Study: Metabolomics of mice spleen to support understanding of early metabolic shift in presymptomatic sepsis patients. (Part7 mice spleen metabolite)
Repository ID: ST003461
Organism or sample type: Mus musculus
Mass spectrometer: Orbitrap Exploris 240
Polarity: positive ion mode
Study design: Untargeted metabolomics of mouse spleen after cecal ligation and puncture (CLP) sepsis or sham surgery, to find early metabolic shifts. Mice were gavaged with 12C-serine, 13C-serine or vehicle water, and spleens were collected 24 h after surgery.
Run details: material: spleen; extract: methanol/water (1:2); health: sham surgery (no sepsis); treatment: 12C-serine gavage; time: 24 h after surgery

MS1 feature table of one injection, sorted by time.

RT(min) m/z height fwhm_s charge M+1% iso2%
7.22 215.127 1.2e5 13 - - -
7.22 175.133 1.2e5 4 - - -
7.22 139.112 1.1e5 5 - - -
7.22 278.888 1.0e5 32 - - -
7.23 331.142 3.1e5 3 - - -
7.23 809.916 2.3e5 3 2 110 -
7.23 207.099 1.3e5 4 - - -
7.23 115.037 1.0e5 4 - - -
7.24 177.112 1.3e6 3 - - -
7.24 155.047 1.2e6 3 - - -
7.24 103.039 1.1e6 3 - - -
7.24 199.094 8.4e5 3 - - -
7.24 121.050 5.3e5 3 - - -
7.24 127.015 5.1e5 3 - - -
7.24 101.060 3.9e5 6 - - -
7.24 332.197 3.9e5 3 - - -
7.24 98.984 2.7e5 3 - - -
7.24 235.154 2.1e5 5 - - -
7.24 131.107 1.6e5 5 - - -
7.25 295.211 1.2e5 3 - - -
7.26 336.165 4.7e5 3 - - -
7.26 664.365 2.8e5 3 - - -
7.26 163.060 2.2e5 3 - - -
7.27 88.022 1.2e6 3 - - -
7.27 179.107 1.0e6 4 - - -
7.27 151.112 8.4e5 3 - - -
7.27 223.130 7.4e5 3 - - -
7.27 179.961 6.7e5 3 - - -
7.27 133.101 5.7e5 3 - - -
7.27 202.144 5.1e5 3 - - -
7.27 93.070 4.6e5 3 - - -
7.27 133.065 3.2e5 3 - - -
7.27 201.089 2.9e5 3 - - -
7.27 193.122 2.7e5 7 - - -
7.27 142.123 2.6e5 5 - - -
7.27 181.071 2.4e5 3 - - -
7.27 753.473 2.3e5 5 - - -
7.27 189.037 2.2e5 3 - - -
7.27 191.104 1.4e5 3 - - -
7.29 211.094 8.3e5 3 - - -
7.29 189.112 5.2e5 3 - - -
7.29 203.128 5.0e5 3 - - -
7.29 171.102 4.8e5 4 - - -
7.29 149.060 4.6e5 3 - - -
7.29 183.102 4.1e5 13 - - -
7.29 123.117 4.1e5 14 - - -
7.29 217.143 2.8e5 3 - - -
7.29 834.689 2.4e5 3 - - -
7.29 253.142 1.1e5 8 - - -
7.29 159.982 1.1e5 20 - - -
7.30 320.170 2.6e5 3 - - -
7.31 204.105 3.3e5 3 - - -
7.31 195.138 3.0e5 9 - - -
7.31 834.436 2.7e5 3 - - -
7.31 860.460 2.5e5 3 - - -
7.31 111.092 2.2e5 49 - - -
7.31 200.107 2.1e5 4 - - -
7.31 137.096 1.9e5 7 - - -
7.32 185.115 1.2e6 3 - - -
7.32 155.107 8.3e5 5 - - -
7.32 83.086 6.5e5 3 - - -
7.32 109.101 3.5e5 11 - - -
7.32 205.988 1.3e5 22 - - -
7.33 380.252 1.1e6 3 - - -
7.33 195.099 6.4e5 3 - - -
7.33 173.117 3.7e5 6 - - -
7.33 154.123 3.4e5 3 - - -
7.33 213.112 2.3e5 3 - - -
7.33 841.645 2.1e5 4 - - -
7.35 129.091 7.8e5 3 - - -
7.35 211.094 7.0e5 3 - - -
7.35 213.149 2.6e5 9 - - -
7.35 84.960 2.2e5 120 - - -
7.35 87.080 1.7e5 32 - - -
7.35 149.023 1.6e5 16 - - -
7.36 198.149 8.7e5 3 - - -
7.37 177.127 8.8e5 3 - - -
7.37 186.149 5.0e5 7 - - -
7.37 228.150 2.7e5 3 - - -
7.37 104.963 2.0e5 72 - - -
7.38 183.138 1.1e6 3 - - -
7.38 207.159 9.5e5 3 - - -
7.40 95.086 1.1e6 3 - - -
7.40 201.148 6.4e5 3 - - -
7.40 165.127 4.6e5 3 - - -
7.40 81.070 2.0e5 18 - - -
7.41 289.212 1.2e6 3 - - -
7.41 199.169 2.2e5 9 - - -
7.42 828.146 8.6e5 5 - - -
7.42 766.839 6.4e5 3 3 187 -
7.42 654.958 5.9e5 3 - - -
7.43 828.228 1.3e6 3 - - -
7.43 796.566 1.2e6 3 - - -
7.43 355.136 1.2e6 2 - - -
7.43 828.267 1.2e6 3 - - -
7.43 766.953 1.1e6 3 - - -
7.43 739.597 1.0e6 3 1 27 -
7.43 862.736 9.7e5 3 - - -
7.43 556.407 9.5e5 3 - - -
7.43 766.878 9.5e5 4 - - -
7.43 739.705 7.7e5 3 - - -
7.43 796.682 6.9e5 3 - - -
7.43 862.905 6.1e5 3 - - -
7.43 767.842 5.4e5 3 1 68 -
7.43 739.848 4.5e5 5 - - -
7.43 770.689 4.2e5 5 - - -
7.44 796.490 1.3e6 4 - - -
7.44 828.386 1.2e6 3 - - -
7.44 828.307 1.2e6 5 - - -
7.44 796.605 1.0e6 3 - - -
7.44 767.138 9.9e5 3 - - -
7.44 828.426 8.8e5 4 - - -
7.44 828.469 8.3e5 7 - - -
7.44 828.187 7.8e5 5 - - -
7.44 739.561 7.5e5 4 - - -
7.44 862.694 7.0e5 3 - - -
7.44 796.758 6.4e5 3 - - -
7.44 941.075 6.4e5 4 - - -
7.44 941.026 5.5e5 3 - - -
7.44 862.653 5.3e5 3 - - -
7.44 767.727 4.6e5 5 - - -
7.44 714.197 3.6e5 4 - - -
7.45 767.284 5.8e5 3 3 72 -
7.46 565.711 1.1e6 3 - - -
7.46 309.227 1.0e6 5 - - -
7.46 807.446 1.0e6 4 3 151 -
7.46 645.034 5.0e5 3 - - -
7.46 942.190 3.7e5 6 3 152 -
7.47 457.339 8.7e5 5 - - -
7.47 161.096 2.7e5 16 - - -
7.48 255.157 5.8e5 4 - - -
7.48 155.143 3.7e5 3 - - -
7.49 642.364 1.2e6 3 - - -
7.49 167.107 4.2e5 18 - - -
7.49 963.289 3.3e5 3 - - -
7.51 563.510 9.7e5 3 - - -
7.51 78.182 8.1e5 3 - - -
7.51 563.710 6.4e5 3 - - -
7.51 78.210 6.3e5 3 - - -
7.51 709.129 6.2e5 5 - - -
7.51 709.381 4.9e5 3 - - -
7.52 965.745 5.8e5 3 - - -
7.52 856.801 4.6e5 3 - - -
7.52 88.968 2.2e5 14 - - -
7.53 293.196 5.2e5 4 - - -
7.53 101.060 2.6e5 15 - - -
7.53 304.176 2.1e5 5 - - -
7.53 226.141 1.8e5 9 - - -
7.54 88.021 5.8e5 3 - - -
7.54 100.076 2.2e5 9 - - -
7.54 241.142 2.2e5 3 - - -
7.54 171.102 1.9e5 13 - - -
7.55 212.164 1.2e6 5 - - -
7.55 211.133 2.1e5 17 - - -
7.57 158.027 1.1e6 3 - - -
7.57 236.072 1.0e6 3 - - -
7.57 197.151 8.9e5 3 - - -
7.57 109.065 6.3e5 3 - - -
7.57 83.085 5.2e5 4 - - -
7.57 151.112 4.1e5 6 - - -
7.57 177.127 1.7e5 11 - - -
7.58 268.188 7.8e5 3 - - -
7.58 236.162 7.3e5 3 - - -
7.59 347.170 1.0e6 3 - - -
7.59 329.159 4.3e5 3 - - -
7.59 227.127 2.8e5 13 - - -
7.59 179.143 2.7e5 9 - - -
7.59 891.822 2.6e5 3 - - -
7.59 743.422 2.0e5 3 - - -
7.61 207.138 5.5e5 3 - - -
7.61 354.285 1.5e5 10 - - -
7.62 203.128 9.8e5 3 - - -
7.62 216.196 7.8e5 2 - - -
7.62 439.278 7.3e5 3 - - -
7.62 238.178 4.8e5 3 - - -
7.62 225.110 4.2e5 3 - - -
7.62 685.714 4.1e5 3 - - -
7.62 217.143 2.6e5 5 - - -
7.62 226.952 1.9e5 12 - - -
7.62 107.085 1.6e5 10 - - -
7.62 139.112 1.5e5 5 - - -
7.63 181.122 9.3e5 3 - - -
7.63 505.317 9.1e5 3 2 52 -
7.63 461.291 8.3e5 3 2 53 -
7.63 483.304 8.1e5 3 - - -
7.63 685.882 5.2e5 3 - - -
7.63 194.116 1.5e5 9 - - -
7.64 527.330 7.1e5 3 - - -
7.64 549.343 6.7e5 3 - - -
7.65 205.143 1.3e6 3 - - -
7.65 683.211 1.2e6 3 - - -
7.65 570.423 1.1e6 3 - - -
7.65 571.357 4.7e5 3 2 69 -
7.65 628.854 3.6e5 3 - - -
7.65 271.190 2.5e5 7 - - -
7.66 820.453 1.2e6 3 - - -
7.66 819.651 8.5e5 3 1 74 -
7.66 241.141 6.9e5 3 - - -
7.66 186.149 6.4e5 3 - - -
7.66 187.133 4.1e5 4 - - -
7.66 209.115 2.9e5 3 - - -
7.66 137.096 2.7e5 3 - - -
7.66 311.183 2.2e5 5 - - -
7.66 245.100 1.8e5 9 - - -
7.66 237.148 1.7e5 4 - - -
7.67 257.222 1.2e6 3 - - -
7.67 144.138 6.8e5 3 - - -
7.67 315.134 6.6e5 3 - - -
7.67 337.116 6.4e5 3 - - -
7.67 279.204 4.1e5 3 - - -
7.67 264.873 2.5e5 15 - - -
7.68 163.075 8.5e5 3 - - -
7.68 201.148 3.2e5 7 - - -
7.68 384.296 3.1e5 4 - - -
7.68 239.128 2.9e5 3 - - -
7.68 256.191 2.8e5 4 - - -
7.68 536.406 2.3e5 3 - - -
7.68 367.269 2.2e5 4 - - -
7.68 381.297 2.0e5 10 - - -
7.69 353.266 2.1e5 7 - - -
7.69 365.303 1.7e5 5 - - -
7.69 153.127 1.7e5 3 - - -
7.69 169.086 1.7e5 9 - - -
7.69 251.200 1.7e5 5 - - -
7.72 200.165 3.8e5 3 - - -
7.72 682.291 2.5e5 8 - - -
7.72 235.169 2.5e5 3 - - -
7.72 183.102 2.5e5 17 - - -
7.73 308.936 2.0e5 6 - - -
7.74 378.212 1.2e6 3 - - -
7.74 795.104 5.6e5 3 - - -
7.74 225.148 2.8e5 6 - - -
7.75 199.180 4.5e5 5 - - -
7.75 97.101 4.5e5 3 - - -
7.75 151.148 3.4e5 4 - - -
7.75 133.101 2.9e5 4 - - -
7.75 115.075 1.9e5 6 - - -
7.76 242.211 1.1e6 3 - - -
7.76 177.055 9.6e5 3 - - -
7.76 227.212 8.6e5 3 - - -
7.76 762.981 7.7e5 5 - - -
7.76 135.080 6.4e5 3 - - -
7.76 203.086 3.8e5 12 - - -
7.77 762.908 1.1e6 3 - - -
7.77 763.052 8.3e5 3 - - -
7.77 821.515 7.7e5 4 - - -
7.77 821.592 7.5e5 7 - - -
7.77 109.101 7.1e5 6 - - -
7.77 95.085 7.0e5 6 - - -
7.77 821.671 6.3e5 3 - - -
7.77 890.143 5.5e5 5 - - -
7.77 763.123 5.4e5 5 - - -
7.77 712.250 4.2e5 5 - - -
7.77 658.287 2.5e5 5 - - -
7.78 763.195 4.8e5 3 - - -
7.78 821.747 4.6e5 5 - - -
7.78 255.158 4.5e5 7 - - -
7.78 762.837 3.7e5 3 - - -
7.78 241.178 3.5e5 3 - - -
7.79 195.138 4.1e5 7 - - -
7.79 123.080 2.4e5 33 - - -
7.79 123.117 2.1e5 26 - - -
7.81 346.223 8.4e5 3 - - -
7.81 191.164 4.2e5 3 - - -
7.83 225.043 5.2e5 3 - - -
7.83 183.138 2.9e5 7 - - -
7.83 365.303 1.3e5 8 - - -
7.84 170.154 8.1e5 3 - - -
7.84 237.157 7.0e5 3 - - -
7.84 240.196 5.3e5 3 - - -
7.84 215.164 4.5e5 5 - - -
7.84 241.141 4.2e5 3 - - -
7.84 219.138 2.1e5 5 - - -
7.85 265.104 1.1e6 3 - - -
7.85 308.170 6.2e5 4 - - -
7.85 237.147 4.2e5 5 - - -
7.85 137.132 3.3e5 3 - - -
7.85 100.076 3.1e5 8 - - -
7.85 185.154 2.5e5 7 - - -
7.85 442.337 2.3e5 3 - - -
7.85 99.044 2.0e5 5 - - -
7.86 317.243 6.7e5 3 - - -
7.86 81.070 5.5e5 4 - - -
7.86 102.091 3.7e5 3 - - -
7.86 211.144 2.5e5 3 - - -
7.86 281.174 1.8e5 7 - - -
7.86 212.165 1.6e5 5 - - -
7.87 211.133 1.6e5 22 - - -
7.87 107.085 1.5e5 43 - - -
7.87 301.141 1.4e5 4 - - -
7.88 534.254 1.1e6 3 - - -
7.88 348.990 6.4e5 3 - - -
7.88 350.987 6.1e5 3 - - -
7.88 98.984 5.6e5 3 - - -
7.88 254.994 5.6e5 3 - - -
7.88 176.989 4.7e5 3 - - -
7.88 268.238 2.2e5 4 - - -
7.88 217.068 1.3e5 4 - - -
7.89 392.228 5.1e5 3 - - -
7.89 244.206 4.2e5 4 - - -
7.89 831.041 3.2e5 3 2 67 -
7.89 831.339 2.7e5 5 - - -
7.89 227.128 1.5e5 51 - - -
7.89 172.153 1.2e5 9 - - -
7.90 376.259 6.2e5 3 - - -
7.90 923.483 2.4e5 3 - - -
7.90 831.438 2.0e5 5 - - -
7.90 153.127 1.5e5 11 - - -
7.91 923.375 2.1e5 5 - - -
7.91 786.601 1.7e5 28 - - -
7.92 202.180 7.8e5 3 - - -
7.92 831.239 4.1e5 4 - - -
7.92 197.154 3.0e5 16 - - -
7.92 210.185 2.9e5 3 - - -
7.92 179.143 2.0e5 7 - - -
7.92 130.086 1.4e5 81 - - -
7.94 242.212 4.6e5 4 - - -
7.94 810.603 2.0e5 8 - - -
7.94 181.159 1.6e5 8 - - -
7.95 620.292 7.6e5 3 - - -
7.95 281.247 1.6e5 39 - - -
7.95 286.201 1.5e5 5 - - -
7.95 378.813 1.2e5 77 - - -
7.95 263.889 1.1e5 5 - - -
7.96 163.075 1.7e5 9 - - -
7.96 183.174 1.6e5 32 - - -
7.96 283.190 1.5e5 3 - - -
7.96 280.105 1.1e5 7 - - -
7.97 97.101 6.1e5 3 - - -
7.97 277.179 3.4e5 5 - - -
7.97 396.274 3.2e5 4 - - -
7.97 255.136 2.5e5 3 - - -
7.97 165.055 1.7e5 3 - - -
7.97 221.117 1.4e5 3 - - -
7.97 255.195 1.1e5 3 - - -
7.97 179.107 1.1e5 8 - - -
7.97 228.232 1.0e5 6 - - -
7.98 81.070 1.3e6 3 - - -
7.98 309.204 5.9e5 4 - - -
7.98 187.148 3.6e5 3 - - -
7.98 205.159 3.2e5 5 - - -
7.98 427.317 3.2e5 3 - - -
7.98 161.132 1.2e5 5 - - -
7.99 249.185 6.2e5 5 - - -
7.99 213.185 2.1e5 17 - - -
7.99 240.196 1.7e5 3 - - -
8.00 209.154 1.3e6 3 - - -
8.00 225.196 1.2e6 3 - - -
8.00 213.148 3.1e5 9 - - -
8.00 277.201 2.0e5 3 - - -
8.00 139.112 1.6e5 9 - - -
8.00 100.112 1.3e5 51 - - -
8.00 91.054 1.1e5 7 - - -
8.00 123.092 1.1e5 66 - - -
8.00 333.300 1.1e5 5 - - -
8.00 214.180 1.1e5 5 - - -
8.01 228.269 7.5e5 4 - - -
8.01 534.291 3.3e5 3 - - -
8.01 285.206 3.2e5 5 - - -
8.01 267.195 2.9e5 5 - - -
8.01 307.188 2.8e5 3 - - -
8.01 339.214 2.3e5 4 - - -
8.01 241.143 2.2e5 3 - - -
8.01 377.301 1.7e5 15 - - -
8.01 500.380 1.6e5 3 - - -
8.01 85.065 1.4e5 38 - - -
8.01 281.211 1.2e5 4 - - -
8.02 295.190 5.4e5 3 - - -
8.02 318.281 4.4e5 3 - - -
8.02 490.265 3.5e5 3 - - -
8.02 355.246 3.2e5 3 - - -
8.02 301.141 1.2e5 7 - - -
8.02 288.922 1.2e5 52 - - -
8.03 446.238 3.8e5 3 - - -
8.03 297.242 2.4e5 5 - - -
8.03 287.233 2.2e5 3 - - -
8.03 539.229 2.0e5 3 - - -
8.04 376.298 6.0e5 21 - - -
8.04 198.185 3.3e5 3 - - -
8.06 288.290 1.0e6 7 - - -
8.06 227.201 7.1e5 3 - - -
8.06 361.327 6.4e5 21 - - -
8.06 384.275 3.7e5 6 - - -
8.06 340.348 2.9e5 22 - - -
8.06 210.185 2.6e5 3 - - -
8.07 319.175 3.9e5 3 - - -
8.07 369.384 3.2e5 14 - - -
8.07 119.085 2.5e5 3 - - -
8.07 648.149 2.1e5 3 - - -
8.07 117.091 1.4e5 35 - - -
8.07 281.174 1.2e5 12 - - -
8.08 302.269 1.1e6 3 - - -
8.08 359.316 6.0e5 13 - - -
8.08 173.154 4.1e5 4 - - -
8.08 184.170 3.3e5 4 - - -
8.08 341.305 3.1e5 12 - - -
8.08 223.169 2.8e5 21 - - -
8.08 251.173 2.3e5 3 - - -
8.08 115.112 1.9e5 4 - - -
8.08 397.272 1.1e5 5 - - -
